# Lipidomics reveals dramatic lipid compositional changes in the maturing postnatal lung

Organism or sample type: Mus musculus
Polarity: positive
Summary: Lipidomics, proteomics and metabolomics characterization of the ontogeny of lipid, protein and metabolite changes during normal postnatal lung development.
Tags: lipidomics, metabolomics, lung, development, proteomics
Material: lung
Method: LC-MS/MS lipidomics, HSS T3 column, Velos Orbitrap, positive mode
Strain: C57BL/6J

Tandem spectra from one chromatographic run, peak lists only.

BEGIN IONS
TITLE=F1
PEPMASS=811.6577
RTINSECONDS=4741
184.028 999
752.617 318
753.609 302
793.737 190
794.699 46
538.505 36
751.605 35
185.053 34
END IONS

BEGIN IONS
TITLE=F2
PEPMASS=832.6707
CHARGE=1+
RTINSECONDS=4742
183.957 999
773.344 219
774.666 106
355.088 94
814.728 74
649.606 46
185.062 43
815.744 34
356.006 31
691.813 31
280.996 31
END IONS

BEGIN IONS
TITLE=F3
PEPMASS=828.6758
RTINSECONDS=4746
184.003 999
770.487 296
769.569 239
687.674 173
810.654 162
588.478 50
811.675 41
743.656 35
645.473 34
184.901 31
END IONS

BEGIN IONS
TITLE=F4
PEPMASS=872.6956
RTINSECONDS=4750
855.768 999
575.467 685
183.953 543
599.532 449
573.483 272
601.492 223
577.514 138
854.909 108
184.906 85
837.843 80
856.564 44
END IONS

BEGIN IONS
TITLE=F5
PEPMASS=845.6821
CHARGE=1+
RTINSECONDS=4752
183.982 999
184.992 169
827.763 143
828.756 62
END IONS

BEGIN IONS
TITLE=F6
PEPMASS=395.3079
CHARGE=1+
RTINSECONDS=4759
377.263 999
378.214 372
335.179 317
283.074 225
352.172 161
265.146 140
349.282 139
321.287 116
395.307 106
337.366 96
307.179 91
333.314 89
221.175 78
351.210 65
338.214 64
359.431 63
251.261 63
191.195 61
END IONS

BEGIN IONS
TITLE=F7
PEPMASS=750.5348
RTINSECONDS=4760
364.206 999
387.239 464
390.213 388
732.509 330
365.190 119
361.241 108
609.601 102
707.518 73
392.284 68
626.625 68
386.260 59
366.254 55
184.052 54
385.274 30
END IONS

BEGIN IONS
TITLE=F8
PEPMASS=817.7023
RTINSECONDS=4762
183.979 999
799.621 247
184.962 141
759.662 31
END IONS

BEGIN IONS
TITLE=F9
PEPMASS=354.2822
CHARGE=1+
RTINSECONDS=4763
103.062 999
175.052 650
337.234 307
336.339 58
END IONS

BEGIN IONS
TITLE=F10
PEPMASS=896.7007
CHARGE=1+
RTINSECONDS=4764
879.742 999
184.011 730
599.505 603
551.603 179
597.492 163
601.561 122
837.803 102
878.641 100
623.464 97
861.824 85
838.778 58
837.035 49
575.593 48
811.684 43
311.143 37
711.685 33
577.667 31
528.562 30
END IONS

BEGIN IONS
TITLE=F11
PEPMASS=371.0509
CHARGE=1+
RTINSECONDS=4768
328.973 999
355.144 667
353.141 575
259.216 340
194.951 252
129.051 154
311.118 130
241.151 125
146.998 111
295.058 102
354.191 96
313.218 86
352.280 76
335.194 56
355.865 50
253.046 48
312.157 47
244.239 46
END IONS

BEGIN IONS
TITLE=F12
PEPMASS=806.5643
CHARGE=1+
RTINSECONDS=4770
748.541 999
184.019 652
682.660 424
747.536 194
665.665 117
683.735 111
788.689 108
789.744 58
420.313 56
184.939 45
623.617 41
392.292 39
496.356 37
746.620 35
END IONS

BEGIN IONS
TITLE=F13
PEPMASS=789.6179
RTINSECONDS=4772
183.968 999
771.671 145
184.972 124
747.445 89
731.615 73
649.494 59
648.610 33
END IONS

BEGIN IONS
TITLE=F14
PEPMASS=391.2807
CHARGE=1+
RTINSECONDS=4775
279.077 999
148.969 951
113.054 341
166.990 220
261.066 204
373.261 164
71.094 146
374.370 65
331.176 44
334.305 32
355.261 31
END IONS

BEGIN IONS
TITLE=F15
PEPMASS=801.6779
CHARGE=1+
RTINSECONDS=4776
183.952 999
783.641 330
743.556 83
184.837 64
759.549 53
END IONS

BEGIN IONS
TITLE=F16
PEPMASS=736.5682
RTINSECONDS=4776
184.072 999
185.075 250
186.076 113
END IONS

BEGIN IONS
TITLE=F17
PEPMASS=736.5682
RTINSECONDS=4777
184.050 999
185.005 345
186.029 142
718.763 82
663.506 37
END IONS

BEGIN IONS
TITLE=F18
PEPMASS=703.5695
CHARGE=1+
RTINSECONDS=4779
183.998 999
685.494 219
364.183 157
365.242 136
340.295 41
686.393 40
339.192 37
645.481 34
390.372 34
END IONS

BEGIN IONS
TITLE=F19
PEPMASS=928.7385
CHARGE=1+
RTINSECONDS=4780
184.072 999
146.981 118
629.546 110
631.560 82
601.520 78
95.085 75
109.100 49
135.117 46
599.496 46
177.163 44
212.238 43
463.172 42
97.101 39
200.999 39
444.262 37
105.052 36
94.043 36
645.692 36
END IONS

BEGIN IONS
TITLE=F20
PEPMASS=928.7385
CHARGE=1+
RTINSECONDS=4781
911.792 999
910.820 823
629.508 774
869.716 600
870.685 477
601.502 442
631.502 373
868.506 286
893.531 261
734.567 213
605.533 165
782.696 147
627.551 146
603.526 134
607.613 132
896.366 128
783.674 126
672.357 113
END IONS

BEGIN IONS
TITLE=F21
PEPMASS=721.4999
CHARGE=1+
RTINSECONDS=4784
184.020 999
597.487 365
703.465 298
185.060 278
661.369 259
663.525 148
580.543 81
537.469 78
497.329 67
713.197 67
623.069 58
685.610 58
595.412 57
702.539 51
591.564 46
662.005 46
479.462 45
704.615 45
END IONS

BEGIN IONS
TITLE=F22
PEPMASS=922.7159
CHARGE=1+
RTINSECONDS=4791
837.705 999
905.832 554
577.484 490
649.631 258
601.582 182
904.757 166
575.559 119
864.725 105
625.385 91
863.571 88
623.521 77
607.538 70
887.707 58
311.299 52
685.387 51
608.560 51
621.562 50
677.598 47
END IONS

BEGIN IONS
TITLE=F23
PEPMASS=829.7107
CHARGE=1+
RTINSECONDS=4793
183.995 999
689.621 329
812.682 203
185.021 131
771.441 125
772.537 63
END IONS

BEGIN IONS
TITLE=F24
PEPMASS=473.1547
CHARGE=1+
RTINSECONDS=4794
195.035 999
237.081 378
417.216 282
116.967 226
361.154 187
103.075 128
305.093 39
167.153 31
END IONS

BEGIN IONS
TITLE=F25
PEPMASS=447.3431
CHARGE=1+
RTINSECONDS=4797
289.091 999
141.058 682
307.143 275
99.099 172
85.108 169
288.080 49
148.974 48
431.157 32
END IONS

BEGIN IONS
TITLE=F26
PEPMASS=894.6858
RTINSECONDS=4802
835.641 999
183.994 260
877.763 257
711.637 176
836.694 92
834.752 89
876.634 58
809.815 58
621.629 54
597.512 53
599.554 53
579.570 50
549.603 44
END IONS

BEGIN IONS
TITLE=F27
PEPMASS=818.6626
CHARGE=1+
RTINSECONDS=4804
183.962 999
184.956 268
801.691 156
802.661 87
761.550 61
185.994 53
759.597 52
678.617 46
760.613 46
776.696 45
END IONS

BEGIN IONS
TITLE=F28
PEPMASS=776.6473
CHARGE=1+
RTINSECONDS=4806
392.266 999
184.033 546
385.255 347
758.595 280
652.626 218
390.266 208
635.544 99
387.306 77
718.679 67
653.638 66
733.673 33
388.290 32
END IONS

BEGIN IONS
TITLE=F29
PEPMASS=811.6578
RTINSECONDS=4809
183.994 999
752.575 414
793.608 242
753.592 161
751.748 69
628.549 46
185.001 42
538.422 40
794.645 31
670.625 30
END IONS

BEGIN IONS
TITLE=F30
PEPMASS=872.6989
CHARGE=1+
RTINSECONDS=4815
855.764 999
184.008 962
575.535 627
599.533 462
573.587 239
601.548 209
577.483 139
185.051 111
837.744 81
854.643 74
END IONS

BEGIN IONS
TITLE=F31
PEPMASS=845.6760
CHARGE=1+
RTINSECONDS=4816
183.971 999
184.921 187
827.736 170
828.760 74
786.683 35
186.092 32
END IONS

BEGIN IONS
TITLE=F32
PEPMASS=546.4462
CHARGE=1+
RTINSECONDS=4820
529.362 999
447.384 896
528.372 578
488.327 164
486.397 147
469.143 96
530.642 91
156.203 78
484.438 64
470.397 50
307.244 48
209.249 47
445.445 46
195.184 44
510.485 42
336.999 42
538.057 42
346.148 39
END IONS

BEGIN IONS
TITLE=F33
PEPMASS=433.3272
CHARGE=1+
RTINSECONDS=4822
98.984 999
149.022 235
210.949 118
208.952 94
END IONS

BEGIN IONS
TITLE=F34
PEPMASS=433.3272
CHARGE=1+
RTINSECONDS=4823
289.008 999
275.037 773
320.843 715
127.080 639
141.100 535
322.838 526
85.052 351
415.284 330
293.121 271
307.168 193
416.313 159
148.957 152
210.971 125
99.093 87
208.953 84
318.873 75
373.127 73
321.828 55
END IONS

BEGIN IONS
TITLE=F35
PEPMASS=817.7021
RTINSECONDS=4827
183.978 999
799.673 198
184.937 178
185.971 49
END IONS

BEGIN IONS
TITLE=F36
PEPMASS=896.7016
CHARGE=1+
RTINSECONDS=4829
879.854 999
184.039 612
599.626 514
551.611 170
837.757 140
597.575 97
861.761 93
601.698 74
575.627 65
836.638 61
878.797 57
838.732 50
623.484 41
811.566 35
577.575 34
END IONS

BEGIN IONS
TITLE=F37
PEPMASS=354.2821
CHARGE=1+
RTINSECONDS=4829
103.027 999
175.040 644
337.158 267
336.347 64
END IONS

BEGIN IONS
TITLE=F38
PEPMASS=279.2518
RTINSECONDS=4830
164.142 999
124.111 909
279.254 894
236.210 833
207.184 590
222.195 578
138.127 405
150.127 374
139.122 317
153.138 241
262.226 237
179.153 148
149.022 98
98.096 94
110.096 91
165.137 86
178.158 83
167.153 76
END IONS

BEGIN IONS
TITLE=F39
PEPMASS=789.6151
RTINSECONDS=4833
184.018 999
184.917 199
771.678 169
648.627 97
747.558 90
649.620 77
731.599 52
730.723 43
729.701 32
604.549 32
772.972 31
END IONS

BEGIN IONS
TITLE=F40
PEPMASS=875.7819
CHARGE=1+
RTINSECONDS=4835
577.510 999
603.534 688
859.863 227
575.499 190
579.534 165
578.560 77
576.525 69
817.709 62
605.555 51
602.570 42
735.657 39
END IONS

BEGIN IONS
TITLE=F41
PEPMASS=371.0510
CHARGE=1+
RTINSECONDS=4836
328.974 999
353.254 690
355.059 634
259.127 490
195.044 304
241.063 247
128.987 172
354.303 171
311.137 153
352.400 148
295.013 105
147.020 92
268.951 62
297.219 51
203.100 48
268.212 47
312.097 47
274.312 46
END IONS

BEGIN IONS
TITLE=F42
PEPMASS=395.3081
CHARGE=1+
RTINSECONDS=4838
377.242 999
335.281 417
378.176 204
359.260 168
337.133 109
283.023 81
323.266 74
137.127 69
263.226 63
123.098 61
223.222 55
336.229 54
305.255 52
351.275 51
165.154 50
317.336 48
253.235 45
353.261 44
END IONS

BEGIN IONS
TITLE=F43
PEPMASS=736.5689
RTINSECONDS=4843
184.072 999
185.076 260
186.076 110
124.999 39
END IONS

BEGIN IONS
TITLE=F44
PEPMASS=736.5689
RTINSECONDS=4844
184.026 999
185.035 313
186.047 156
718.677 122
719.577 61
701.729 59
498.490 49
END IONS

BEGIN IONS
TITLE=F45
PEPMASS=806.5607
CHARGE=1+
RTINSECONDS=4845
183.995 999
682.647 818
748.568 680
747.501 616
788.783 247
665.545 233
683.643 191
420.331 180
623.548 106
789.568 64
746.368 57
788.135 57
535.570 54
771.785 54
387.253 52
184.995 45
392.387 44
390.272 41
END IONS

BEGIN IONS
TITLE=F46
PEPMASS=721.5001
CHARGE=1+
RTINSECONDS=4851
183.993 999
703.545 464
597.509 340
185.065 192
483.452 120
479.408 117
465.528 68
580.695 67
579.541 65
663.497 64
517.396 48
661.590 47
664.505 45
505.332 43
587.225 42
605.519 41
273.231 41
475.368 41
END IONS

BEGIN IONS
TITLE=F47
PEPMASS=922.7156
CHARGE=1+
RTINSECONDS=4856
837.692 999
905.838 559
577.598 492
623.452 160
649.479 136
575.469 135
601.526 115
625.634 109
863.673 99
887.845 90
904.368 68
603.529 63
905.130 61
635.722 58
608.393 55
607.550 41
313.326 39
864.649 38
END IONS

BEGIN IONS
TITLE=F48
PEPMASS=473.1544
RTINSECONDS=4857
195.035 999
237.081 629
417.216 305
103.075 146
116.967 138
361.152 98
END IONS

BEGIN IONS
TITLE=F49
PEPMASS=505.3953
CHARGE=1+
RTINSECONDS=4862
487.372 999
445.357 355
488.380 343
364.345 265
447.194 255
469.328 149
489.246 144
429.249 125
289.089 120
407.253 120
431.272 108
448.357 94
253.249 94
359.172 91
461.504 85
477.572 76
415.293 75
449.181 73
END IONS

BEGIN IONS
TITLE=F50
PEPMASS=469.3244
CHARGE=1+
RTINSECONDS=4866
451.363 999
329.137 669
452.396 388
330.241 167
433.227 133
395.344 131
409.260 128
423.380 108
460.866 90
413.269 81
411.242 81
434.336 79
391.349 76
410.181 75
321.195 69
337.285 69
408.326 67
193.193 63
END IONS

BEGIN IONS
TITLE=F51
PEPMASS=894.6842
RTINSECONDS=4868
835.594 999
711.614 177
877.729 173
183.944 168
809.580 111
836.601 108
597.437 61
834.625 37
621.523 36
876.777 34
END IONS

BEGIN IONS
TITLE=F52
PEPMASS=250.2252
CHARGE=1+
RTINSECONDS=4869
138.065 999
178.152 587
193.129 475
190.154 399
179.124 341
153.181 240
140.116 169
232.219 162
233.175 87
191.206 78
222.177 50
138.999 43
208.137 39
END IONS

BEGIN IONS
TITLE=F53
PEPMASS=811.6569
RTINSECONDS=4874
183.951 999
752.549 400
793.616 236
753.537 194
628.594 53
751.773 48
184.851 45
794.523 39
670.634 36
769.456 35
END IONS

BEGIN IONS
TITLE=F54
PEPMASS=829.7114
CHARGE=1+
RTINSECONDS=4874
184.017 999
689.693 356
812.735 253
185.005 131
771.552 90
772.626 50
787.370 30
END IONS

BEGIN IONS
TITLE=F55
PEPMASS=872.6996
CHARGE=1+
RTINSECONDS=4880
183.989 999
855.763 763
575.497 439
599.533 323
573.451 168
601.567 144
185.070 69
577.464 64
837.782 55
854.766 48
608.457 37
END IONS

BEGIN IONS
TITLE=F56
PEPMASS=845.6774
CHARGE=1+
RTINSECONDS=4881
183.983 999
827.740 168
185.031 135
828.654 72
548.371 37
600.561 34
660.562 32
END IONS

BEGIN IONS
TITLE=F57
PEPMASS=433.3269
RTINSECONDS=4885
98.984 999
210.948 336
149.022 280
208.952 215
320.915 51
322.913 37
END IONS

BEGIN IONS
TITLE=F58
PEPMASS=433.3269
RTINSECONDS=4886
289.085 999
320.889 797
275.059 742
127.067 661
322.863 626
141.083 525
415.262 339
85.103 336
293.197 321
307.121 248
148.937 176
416.234 150
318.844 145
208.991 82
210.939 81
373.223 61
274.013 60
345.122 58
END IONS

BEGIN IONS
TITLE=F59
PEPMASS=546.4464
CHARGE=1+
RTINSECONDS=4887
529.363 999
447.302 792
528.313 726
486.105 261
510.236 135
487.020 132
488.276 115
530.062 106
156.134 85
470.350 67
524.889 64
458.324 60
386.443 60
511.241 59
489.281 53
467.988 52
133.055 49
509.145 48
END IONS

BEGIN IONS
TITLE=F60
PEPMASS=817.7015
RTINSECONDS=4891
183.997 999
799.668 237
184.934 173
185.997 56
END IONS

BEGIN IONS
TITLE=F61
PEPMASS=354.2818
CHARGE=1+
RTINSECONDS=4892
103.034 999
175.069 643
337.194 306
336.353 84
END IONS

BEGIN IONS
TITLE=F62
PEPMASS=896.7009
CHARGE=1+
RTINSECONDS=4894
879.755 999
599.494 627
184.011 588
837.678 288
601.422 181
597.522 148
551.460 113
575.592 97
713.709 83
836.916 73
811.635 72
861.792 61
878.756 58
577.466 58
623.570 50
838.659 49
711.633 42
877.948 37
END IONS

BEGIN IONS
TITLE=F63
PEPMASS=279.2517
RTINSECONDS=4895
164.142 999
124.111 886
279.254 866
236.210 781
222.195 627
207.184 559
150.127 421
138.127 403
139.122 332
153.137 244
262.226 227
179.153 137
149.022 104
98.096 103
110.096 96
165.137 90
221.200 77
167.153 77
END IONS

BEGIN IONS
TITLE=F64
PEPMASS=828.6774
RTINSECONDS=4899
183.963 999
769.446 339
687.733 245
770.377 145
810.687 130
588.440 58
811.677 46
645.586 45
768.499 31
END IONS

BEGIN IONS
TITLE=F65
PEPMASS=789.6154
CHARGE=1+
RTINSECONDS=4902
183.959 999
771.604 224
185.022 168
649.578 106
747.619 104
648.482 74
730.537 50
772.636 35
731.667 32
END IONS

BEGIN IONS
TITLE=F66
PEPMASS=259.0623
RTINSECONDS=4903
241.092 999
242.210 635
217.114 562
157.129 287
216.080 229
199.219 219
130.972 176
203.154 171
175.173 158
223.170 155
171.087 145
112.026 136
204.170 136
149.120 126
227.234 126
224.196 111
173.034 94
163.145 93
END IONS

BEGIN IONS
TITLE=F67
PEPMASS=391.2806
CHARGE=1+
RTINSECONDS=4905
148.956 999
279.069 928
113.075 347
260.973 246
166.989 167
373.306 116
374.291 43
334.270 35
END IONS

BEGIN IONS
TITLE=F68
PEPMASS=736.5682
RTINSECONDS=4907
184.072 999
185.076 262
186.076 113
END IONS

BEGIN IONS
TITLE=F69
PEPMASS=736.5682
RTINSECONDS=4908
183.942 999
184.973 348
185.907 157
718.421 78
719.578 58
663.409 56
701.528 46
676.574 35
END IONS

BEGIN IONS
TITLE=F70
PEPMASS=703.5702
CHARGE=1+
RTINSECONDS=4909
183.961 999
685.580 269
365.257 176
364.188 161
340.295 46
686.607 40
339.315 36
END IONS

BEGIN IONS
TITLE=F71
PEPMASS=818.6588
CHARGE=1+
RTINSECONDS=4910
183.985 999
184.984 188
801.634 152
760.646 85
802.667 81
678.686 55
761.752 53
186.003 46
664.534 45
776.029 40
634.605 34
759.613 34
574.485 33
522.459 32
END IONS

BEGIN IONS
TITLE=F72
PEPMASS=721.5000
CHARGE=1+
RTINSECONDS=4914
184.005 999
703.630 312
185.060 161
597.580 135
661.491 115
663.450 90
537.639 87
605.603 68
623.594 65
483.476 65
580.662 55
465.401 54
517.323 49
685.552 41
551.506 41
459.523 41
647.469 40
457.450 38
END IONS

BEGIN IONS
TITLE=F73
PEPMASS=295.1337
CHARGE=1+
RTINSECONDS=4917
277.112 999
237.064 995
235.095 347
223.274 243
238.198 205
278.084 148
236.300 136
249.010 121
259.104 118
252.301 111
125.083 105
253.155 93
137.108 82
221.151 75
220.225 67
179.106 65
239.239 61
149.150 60
END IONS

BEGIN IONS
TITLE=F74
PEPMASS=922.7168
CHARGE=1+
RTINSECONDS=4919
837.741 999
905.829 382
577.541 352
904.846 128
575.473 106
649.656 106
862.479 81
625.666 76
623.625 65
863.816 61
601.660 57
607.546 51
686.717 48
576.587 45
608.581 37
554.239 36
602.504 35
537.575 31
END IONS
